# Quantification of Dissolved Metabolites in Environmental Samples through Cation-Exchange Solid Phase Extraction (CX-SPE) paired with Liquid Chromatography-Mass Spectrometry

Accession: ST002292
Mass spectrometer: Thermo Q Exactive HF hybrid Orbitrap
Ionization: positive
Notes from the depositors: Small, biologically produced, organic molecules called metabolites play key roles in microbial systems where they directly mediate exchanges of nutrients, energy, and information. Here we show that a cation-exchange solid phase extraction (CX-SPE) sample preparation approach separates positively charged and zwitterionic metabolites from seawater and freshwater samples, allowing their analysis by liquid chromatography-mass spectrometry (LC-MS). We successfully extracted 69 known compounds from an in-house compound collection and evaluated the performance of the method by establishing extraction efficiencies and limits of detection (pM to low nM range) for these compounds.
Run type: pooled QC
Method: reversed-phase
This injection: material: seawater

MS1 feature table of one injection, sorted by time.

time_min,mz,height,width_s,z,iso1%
14.23,91.030,1.6e5,4,-,-
14.24,102.041,6.9e4,39,-,-
14.24,519.140,6.1e4,3,1,40
14.28,91.030,1.6e5,2,-,-
14.29,382.441,7.4e4,10,1,38
14.29,411.362,6.4e4,4,1,38
14.29,111.522,5.9e4,5,-,-
14.30,91.030,1.6e5,2,-,-
14.35,698.500,7.7e4,3,1,47
14.35,104.037,7.6e4,306,-,-
14.38,91.030,1.7e5,6,-,-
14.39,559.518,2.9e5,4,1,37
14.39,582.594,1.7e5,4,1,46
14.40,94.547,5.8e4,44,-,-
14.41,94.546,1.1e5,28,-,-
14.44,91.030,1.7e5,2,-,-
14.47,91.030,1.7e5,4,-,-
14.48,132.531,2.2e5,192,-,-
14.49,111.522,5.9e4,4,-,-
14.49,565.567,5.6e4,17,-,-
14.50,850.252,1.3e5,2,1,62
14.52,184.986,6.0e4,97,-,-
14.53,91.030,1.6e5,2,-,-
14.56,91.030,1.7e5,3,-,-
14.59,318.210,3.0e5,3,2,36
14.59,553.369,1.6e5,3,1,28
14.59,329.215,5.8e4,3,-,-
14.59,599.366,5.6e4,3,-,-
14.59,181.015,1.6e5,120,-,-
14.59,338.724,1.1e5,2,2,47
14.59,141.983,8.3e4,193,-,-
14.61,91.030,1.7e5,2,-,-
14.61,132.035,7.0e4,94,-,-
14.64,91.030,1.6e5,4,-,-
14.69,102.028,6.6e4,22,-,-
14.72,91.030,1.5e5,2,-,-
14.74,91.030,1.6e5,1,-,-
14.74,610.625,1.3e5,4,1,42
14.76,587.549,2.2e5,5,1,47
14.77,111.522,6.1e4,11,-,-
